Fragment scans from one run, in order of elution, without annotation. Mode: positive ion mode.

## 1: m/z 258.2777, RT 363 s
111.1187 5
113.0569 4
133.0552 4
154.8447 4
158.1255 6
177.0204 4
190.9950 5
194.0986 4
195.1313 4
207.1755 4
218.9438 4
219.0233 5
228.1337 5
237.1048 4
238.0802 4
256.2607 10
256.2998 32
258.2783 100

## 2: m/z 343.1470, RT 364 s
124.9824 2
156.1378 2
188.0146 2
210.0351 2
217.9526 2
232.1638 2
243.1019 2
261.1375 2
263.1253 2
295.2442 2
296.8226 2
300.9854 2
301.1463 5
307.2351 2
317.9300 2
330.1262 2
341.1631 2
343.1480 100

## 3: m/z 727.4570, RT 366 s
163.1468 9
343.1430 11
344.8689 6
361.2788 8
371.1759 7
376.1226 6
450.7545 7
467.9412 8
515.0887 8
545.7594 9
657.9791 9
660.9583 10
661.8283 8
665.3037 6
684.1128 7
708.4313 7
727.4561 100

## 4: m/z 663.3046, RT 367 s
156.1387 2
342.1483 4
343.1492 100
344.1519 24
345.1455 11

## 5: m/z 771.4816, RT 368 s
158.9656 8
280.8879 5
315.2073 5
328.8836 6
336.2940 5
343.1543 6
344.1604 6
429.1025 5
494.8065 5
508.7896 6
538.7575 5
589.2643 5
620.7833 5
636.1428 5
648.7470 5
694.0530 5
729.2026 5
771.4832 100

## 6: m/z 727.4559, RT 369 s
139.9668 3
148.0155 4
295.9044 4
352.1087 3
366.9096 4
408.2045 3
560.3031 4
591.8271 3
607.2235 4
640.5671 4
647.8146 4
655.3679 4
658.7395 4
659.2913 4
723.5096 5
724.4975 3
725.4083 3
727.4594 100

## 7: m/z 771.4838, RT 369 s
158.9623 7
171.0587 7
172.0570 6
216.9226 7
226.9479 12
227.9533 8
323.1277 7
325.2416 8
343.1452 6
441.2233 8
498.8951 7
678.8969 7
683.9511 8
686.3836 7
695.3432 6
701.7385 7
727.3658 7
771.4850 100

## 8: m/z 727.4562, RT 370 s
227.1278 3
310.1789 3
312.1833 3
344.1523 3
348.1878 3
389.1973 3
419.1768 3
459.3586 3
463.2608 3
567.8555 3
595.8326 3
620.0940 3
624.2885 3
670.1215 3
681.7481 3
683.7534 3
708.3010 3
727.4598 100

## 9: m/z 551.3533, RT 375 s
170.0843 9
171.0589 13
199.0901 7
220.9360 6
227.1760 6
295.0393 9
349.8871 7
355.1326 6
400.3987 7
422.1893 7
422.8642 6
451.8327 8
465.2476 8
508.5702 7
540.7598 7
545.3739 8
547.4066 8
551.3547 100

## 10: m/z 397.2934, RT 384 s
119.0841 11
120.0881 6
121.0640 19
127.1439 11
133.0863 6
135.0800 6
165.0909 23
175.1008 6
183.0984 12
207.0996 6
209.1133 12
219.1727 10
220.1793 6
241.1586 11
271.1534 100
272.1579 22
291.2346 15
397.2960 13

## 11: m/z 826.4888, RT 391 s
97.0635 7
142.0491 9
226.9526 16
288.1523 7
288.9196 9
291.1767 8
297.9903 7
341.2028 7
643.3423 7
662.3986 7
679.4178 8
689.7422 9
735.3005 7
760.7706 7
764.3699 7
809.4578 7
823.8678 8
826.4960 100

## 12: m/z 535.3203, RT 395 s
186.8979 7
227.1253 8
235.1238 9
258.0921 7
263.1259 7
283.1638 8
330.9120 7
332.9349 11
381.2191 8
423.1922 8
451.8206 10
465.0367 10
470.8177 8
498.8927 8
511.0240 14
531.1278 8
532.3246 7
535.3235 100

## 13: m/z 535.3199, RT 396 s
121.0324 7
226.9530 11
285.1269 6
288.9365 7
291.1257 8
338.2392 6
355.1259 7
371.1578 6
401.2362 6
407.8039 8
415.1950 7
444.7890 6
473.8151 6
475.0721 7
532.2341 6
532.3397 11
533.3513 18
535.3250 100

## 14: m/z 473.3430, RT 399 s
127.0534 7
179.1078 12
254.9145 7
271.0408 10
290.1584 8
327.0175 7
328.4044 10
372.0319 9
387.1877 7
395.1642 7
402.9715 8
405.1654 15
405.8407 9
428.1779 8
451.1500 7
454.3449 8
465.2296 9
473.3436 100

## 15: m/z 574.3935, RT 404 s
189.1321 34
217.0252 27
226.9479 30
234.1874 27
260.0837 36
277.2200 36
315.1825 28
336.8561 26
340.9554 26
365.2648 36
371.1758 28
386.1881 27
445.2409 29
500.8328 19
508.1454 23
532.7972 29
571.4825 31
574.3956 100

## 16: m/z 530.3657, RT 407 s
147.0899 25
158.0731 19
165.0920 29
169.0479 20
184.0738 24
277.2151 24
301.1445 20
336.0572 22
350.8967 21
367.8789 20
370.6512 21
383.9196 25
401.2253 20
423.1919 28
463.2999 20
492.2342 22
505.1342 28
530.3652 100

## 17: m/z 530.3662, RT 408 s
99.0218 8
109.9221 10
197.0792 15
219.1206 17
233.1890 13
234.1978 9
270.9786 10
296.9496 8
306.1758 8
315.1863 9
321.2456 8
334.8725 10
362.8996 8
364.7100 8
401.2213 23
478.2119 9
489.6854 9
530.3691 100

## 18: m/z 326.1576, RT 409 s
119.0837 3
148.0833 2
176.0447 2
187.0090 2
217.1190 2
239.0236 2
265.9216 3
267.9406 2
284.2966 3
284.8035 2
285.2745 2
286.3046 2
286.9164 3
292.1511 3
293.2098 2
294.2773 3
300.9094 2
326.1579 100

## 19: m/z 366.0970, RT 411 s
91.0561 6
116.0554 13
118.0482 6
172.1153 69
173.1173 13
192.9747 7
268.0172 8
270.0163 7
286.0314 10
287.0421 12
288.0367 9
299.1860 7
321.2634 7
363.1801 6
363.2242 8
363.3052 6
364.2902 7
366.0993 100

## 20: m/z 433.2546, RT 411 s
142.0629 3
149.0244 4
152.8159 4
155.9113 3
255.7887 3
293.1301 3
297.1793 4
311.2956 7
333.1740 3
358.1614 3
367.8175 3
371.1606 3
380.1973 4
387.2605 4
395.2112 3
413.1407 4
431.2240 4
433.2570 100

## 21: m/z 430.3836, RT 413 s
116.0578 46
171.0641 45
226.9511 100
260.7294 43
271.1530 46
293.1470 50
330.3470 46
350.9860 36
353.1404 41
355.2188 36
356.8258 38
379.2087 36
386.8887 40
408.0642 57
411.3106 37
411.3832 36
427.8917 35
428.3076 37

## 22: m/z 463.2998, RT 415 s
110.9553 3
188.0640 3
219.0325 3
242.9782 3
278.2135 3
282.1171 3
326.8592 3
326.9276 3
349.1755 8
366.0945 4
368.3831 3
379.1510 3
392.8795 7
395.9202 4
397.2319 4
440.8690 4
455.6948 4
463.3041 100

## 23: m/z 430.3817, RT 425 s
135.0507 56
165.0896 44
171.9008 56
173.1396 42
176.0266 45
197.0069 51
239.1626 55
270.0429 74
275.9379 58
288.0270 46
304.9066 47
311.2915 100
312.2894 58
322.1276 42
409.3802 47
414.6630 35
428.2323 55
428.4390 46

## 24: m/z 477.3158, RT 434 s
107.9657 10
165.1280 10
178.1743 7
226.9495 10
238.9411 8
288.9270 8
297.8972 10
345.9568 8
360.8938 9
385.4112 8
394.8915 8
405.1556 8
408.7444 8
420.1276 9
432.1633 7
435.1967 10
475.3131 11
477.3180 100

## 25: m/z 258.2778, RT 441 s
58.0561 6
95.0857 7
130.0542 9
137.0934 6
152.1159 7
163.9742 6
189.1682 8
217.1460 6
223.1126 6
224.1214 6
226.1637 6
235.1208 8
238.1893 7
239.1534 7
240.2740 8
256.2126 10
256.2913 8
258.2788 100

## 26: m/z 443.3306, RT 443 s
176.0849 6
195.0985 6
219.9881 6
220.9365 7
235.1271 7
257.1949 8
265.1443 6
271.0416 7
331.7781 6
333.1895 6
343.2533 6
397.1889 7
409.2641 6
416.1769 6
426.3589 8
440.2766 6
441.2082 8
443.3332 100

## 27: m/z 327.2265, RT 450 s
116.0495 6
205.0134 7
214.9582 7
216.1999 6
245.1390 6
256.1872 6
257.0926 6
276.0836 8
279.1571 7
279.2270 7
285.2746 10
286.3065 20
287.3140 11
293.8959 7
302.0919 6
303.2828 6
325.2180 19
327.2298 100

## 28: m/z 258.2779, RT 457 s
77.0063 4
81.1127 5
95.0858 4
137.1005 4
139.1117 5
157.0992 5
178.9877 10
180.1375 5
186.1806 4
194.8984 6
197.0211 4
197.1272 4
202.1431 4
203.0664 5
256.1523 4
256.2634 100
258.2791 71

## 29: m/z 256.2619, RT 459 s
113.0867 4
116.8547 4
130.1291 4
133.0968 4
143.9431 4
145.1249 3
146.0661 3
161.1377 4
163.1473 4
178.9875 3
179.1505 5
197.0209 4
199.0876 4
209.1885 4
225.1026 5
229.9561 5
240.2649 4
256.2644 100

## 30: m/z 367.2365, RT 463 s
156.1359 2
172.1167 3
181.1217 2
232.0555 2
252.1300 3
258.2875 2
283.0777 2
293.1802 2
297.0122 2
303.7755 2
318.0802 2
325.2133 3
325.2608 2
325.9279 2
329.2891 2
343.2245 2
365.1367 2
367.2395 100

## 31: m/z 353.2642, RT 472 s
109.0998 9
152.0719 8
158.9628 10
179.1533 8
201.1512 11
237.0902 8
263.2392 10
263.9306 8
277.1495 9
313.2918 12
314.1881 8
315.3037 8
317.2750 9
331.1803 9
331.3046 14
332.1769 10
338.3363 8
353.2654 100

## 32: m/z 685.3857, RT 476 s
135.0068 5
158.9602 5
262.9323 5
271.2084 5
321.2427 5
341.2540 5
357.1987 8
424.9011 7
480.8579 5
482.8477 6
521.8228 5
564.3663 7
604.4578 5
613.2370 6
618.8279 6
619.3924 6
667.4730 5
685.3929 100

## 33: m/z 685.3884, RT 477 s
149.0637 2
173.1530 2
226.9458 3
272.8136 2
313.2471 2
372.8813 2
415.9538 3
416.8674 3
418.9869 2
468.8299 2
562.7761 3
623.2968 2
649.3780 3
650.0222 3
661.7997 3
679.6821 3
683.3449 4
685.3938 100

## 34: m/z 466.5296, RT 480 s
142.0161 7
163.1221 7
186.9283 7
202.1065 8
239.1262 7
349.1629 7
353.2705 10
355.1639 7
356.9099 7
373.2237 7
401.0415 8
419.1828 7
442.1956 7
442.2751 10
463.3186 7
464.3171 7
464.7974 7
466.5352 100

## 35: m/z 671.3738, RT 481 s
158.9706 7
173.1375 8
183.1064 8
227.9530 9
234.0515 7
279.1078 8
300.2001 7
304.8900 9
328.9176 7
349.1518 7
354.8790 7
377.8512 7
519.3448 7
573.1005 8
592.8615 7
604.0383 7
669.4301 7
671.3781 100

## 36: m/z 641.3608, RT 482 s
157.0245 2
158.9680 2
174.9347 2
211.0929 2
215.0782 1
226.9528 1
227.1288 2
248.0988 2
278.9050 1
279.1410 1
391.1782 1
430.8374 1
532.8915 2
579.6598 2
588.3784 2
638.4413 2
639.3942 2
641.3667 100

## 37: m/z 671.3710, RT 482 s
161.0194 9
171.1141 8
243.9451 8
288.9267 8
299.2079 8
305.0985 10
322.0927 9
341.2032 8
400.8882 9
414.9766 9
427.2391 10
430.9159 8
475.3112 8
485.3506 10
550.8265 11
565.1110 9
606.8635 8
671.3769 100

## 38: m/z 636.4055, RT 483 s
105.0376 32
106.0372 25
149.0614 100
187.0398 25
226.9541 62
253.2119 27
255.9775 25
277.2193 43
281.1460 26
288.9233 28
333.2262 25
362.9263 27
391.1762 35
468.3349 25
537.0061 25
571.4200 30
633.4030 46
636.4044 90

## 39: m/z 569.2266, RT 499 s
121.0124 9
200.9505 8
226.9472 21
236.1285 8
249.1460 11
256.9710 8
271.2081 9
274.7094 10
277.1787 9
301.2240 10
326.9634 10
371.1571 8
499.9062 8
508.4761 11
530.1373 8
530.5359 8
561.6188 8
569.2305 100

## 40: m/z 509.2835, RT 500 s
128.9535 7
188.2304 9
248.0667 7
263.1289 9
273.1187 8
275.0888 15
288.9153 8
305.9114 9
312.8697 7
328.2203 8
342.0517 8
345.0060 7
367.1656 8
371.1818 9
416.2410 9
482.2415 7
507.4312 10
509.2872 100

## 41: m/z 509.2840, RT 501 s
172.0522 6
190.9652 6
235.1239 6
251.1038 6
260.1005 6
293.9003 8
304.8998 9
311.1829 6
315.2823 7
336.1416 7
370.1806 7
372.1358 6
372.9808 6
395.7304 7
397.2837 6
435.9611 8
507.3063 6
509.2865 100

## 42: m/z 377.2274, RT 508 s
59.9884 4
100.0781 4
124.1142 4
145.9505 4
153.0399 4
153.1384 4
155.9585 5
156.1373 100
157.1438 20
158.1431 3
158.9724 4
174.9403 4
248.0822 4
264.9524 7
289.9311 3
375.2136 5
375.2997 5
377.2283 18

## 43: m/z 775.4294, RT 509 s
399.2126 100
400.2142 27
401.2090 12

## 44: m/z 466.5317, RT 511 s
125.1318 6
156.1030 6
156.1378 6
179.0706 8
302.8116 6
362.9305 7
398.8932 8
399.2145 24
400.2141 15
401.2062 6
402.2077 9
419.1627 6
421.3603 8
424.1548 6
430.2791 7
463.2910 10
464.2775 6
466.5328 100

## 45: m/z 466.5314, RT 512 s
128.9491 4
184.8875 5
229.9652 6
282.9065 4
291.2205 6
298.2511 4
330.2426 4
330.9245 5
384.1738 5
399.2148 17
403.8430 5
405.0035 4
421.2541 4
440.2718 5
450.2569 5
450.4258 5
464.2894 5
466.5331 100

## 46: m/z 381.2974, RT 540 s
109.0977 18
122.0561 11
127.1102 9
145.9393 8
215.0533 8
243.9396 9
274.8501 11
295.1992 8
310.3498 12
310.8372 8
313.2087 10
314.9312 11
332.2256 11
360.7823 9
373.2094 7
379.1420 10
379.2887 7
381.2961 100

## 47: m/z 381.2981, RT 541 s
107.0861 7
107.9858 7
109.1017 15
109.1303 10
158.9675 14
198.1386 7
205.0036 7
255.8832 8
288.1606 7
305.2457 7
313.1706 8
323.3987 7
324.1398 9
338.3762 8
363.3229 8
365.3474 7
379.2833 15
381.2996 100

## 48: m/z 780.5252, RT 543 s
158.9602 5
199.0920 7
207.1374 7
226.9507 5
238.9027 5
263.1211 6
278.2119 5
288.9180 5
294.9386 5
308.8998 5
405.2894 5
415.1857 6
547.2829 5
549.7763 5
589.0350 6
614.7617 5
652.3023 5
780.5237 100

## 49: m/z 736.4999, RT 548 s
158.9609 7
201.1685 5
202.1717 5
226.9541 16
301.2105 5
349.2289 6
351.0609 6
357.2059 7
362.9151 9
377.1270 6
380.4228 6
381.2989 5
381.3898 6
430.9143 5
537.3357 5
733.3234 5
733.6336 5
736.4975 100

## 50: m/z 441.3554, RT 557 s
99.0468 5
158.9618 5
186.0022 5
189.1664 6
190.1255 6
227.2702 6
235.9065 5
238.9005 5
288.9166 6
302.9023 5
328.2177 5
397.1134 6
402.8961 5
419.1209 7
438.2867 6
439.2788 5
439.4999 5
441.3562 100

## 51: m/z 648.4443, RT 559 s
137.0970 6
158.9661 5
226.9488 8
287.1374 6
288.9239 5
289.0761 5
305.9443 5
314.8560 6
376.8734 5
379.9198 6
381.2979 5
394.6593 5
432.4001 7
447.9047 9
617.3760 5
646.4178 6
646.5104 5
648.4449 100

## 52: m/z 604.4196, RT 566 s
158.9767 7
168.9277 5
226.9647 5
255.1765 5
285.1580 6
288.9238 6
290.1699 5
377.3061 6
430.8974 5
432.2717 4
453.7522 5
493.3132 5
498.9022 6
514.2957 5
519.3018 5
534.8127 5
537.7251 4
604.4177 100

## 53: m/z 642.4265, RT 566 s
79.9993 10
199.1271 9
226.9581 8
301.1356 10
302.1759 7
371.1712 9
409.9612 8
424.9018 8
527.8087 9
629.4667 8
632.4357 8
638.5155 8
639.4209 7
639.8940 8
640.3999 9
640.4434 10
640.6241 8
642.4219 100

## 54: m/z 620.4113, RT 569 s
276.9344 8
329.9140 7
407.2211 8
411.2507 8
415.2798 7
429.1817 7
493.1310 7
522.5922 9
552.8487 7
563.8088 8
585.4114 11
585.8304 7
617.4210 11
617.5239 7
617.9448 11
618.0349 7
618.4400 14
620.4098 100

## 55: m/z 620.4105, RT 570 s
112.0762 9
139.1451 6
218.1063 9
226.9534 7
232.9263 7
256.9683 7
305.1639 6
350.9057 8
393.2359 7
420.9116 7
430.9018 7
554.8658 9
601.7043 7
609.4266 7
617.3069 8
617.9301 8
618.3645 7
620.4070 100

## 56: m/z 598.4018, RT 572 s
158.9662 6
188.1080 5
226.9506 8
231.0408 5
232.1279 4
243.0620 5
290.9214 5
357.1489 6
363.9349 4
405.7034 5
562.7822 5
589.4029 5
595.4099 4
595.9122 9
596.3822 6
596.4204 6
596.5956 4
598.3932 100

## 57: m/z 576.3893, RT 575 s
226.9518 6
235.1331 6
259.1482 6
288.9259 7
306.9023 6
336.2651 8
356.9123 7
420.8773 7
516.3758 7
527.8155 9
534.3410 7
535.3535 7
540.3607 7
573.3909 12
573.8594 8
573.9074 14
574.4050 15
576.3826 100

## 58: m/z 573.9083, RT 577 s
95.0902 51
128.9542 51
209.2290 50
220.9304 44
230.9349 50
235.1329 63
261.1314 52
346.7819 55
362.9257 100
372.1703 57
381.2997 69
392.3281 51
424.9200 49
503.9838 50
530.5249 51
565.8879 88
566.3898 57
571.4214 46

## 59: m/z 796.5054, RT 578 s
226.9484 8
242.9246 11
320.9639 8
430.9194 6
478.8943 5
480.5528 6
519.3324 5
581.3608 8
582.3611 6
592.8255 6
607.3806 18
608.3935 8
613.7218 5
620.8361 5
718.7861 5
776.7046 5
793.5672 6
796.4979 100

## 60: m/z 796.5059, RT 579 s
216.9205 6
276.8675 6
320.8593 9
321.8559 6
363.0132 7
378.9101 6
498.9310 7
566.9018 7
581.3655 12
582.3663 8
607.3811 19
608.3750 8
651.4548 7
716.0895 6
727.2244 6
730.3994 8
793.5372 7
796.5015 100

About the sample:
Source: Cyanobacteria
MS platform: maXis
Preparation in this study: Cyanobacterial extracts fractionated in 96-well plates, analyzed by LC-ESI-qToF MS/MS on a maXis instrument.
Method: LC-ESI-qToF MS/MS, maXis
Dataset: Cyanobacteria
Accession: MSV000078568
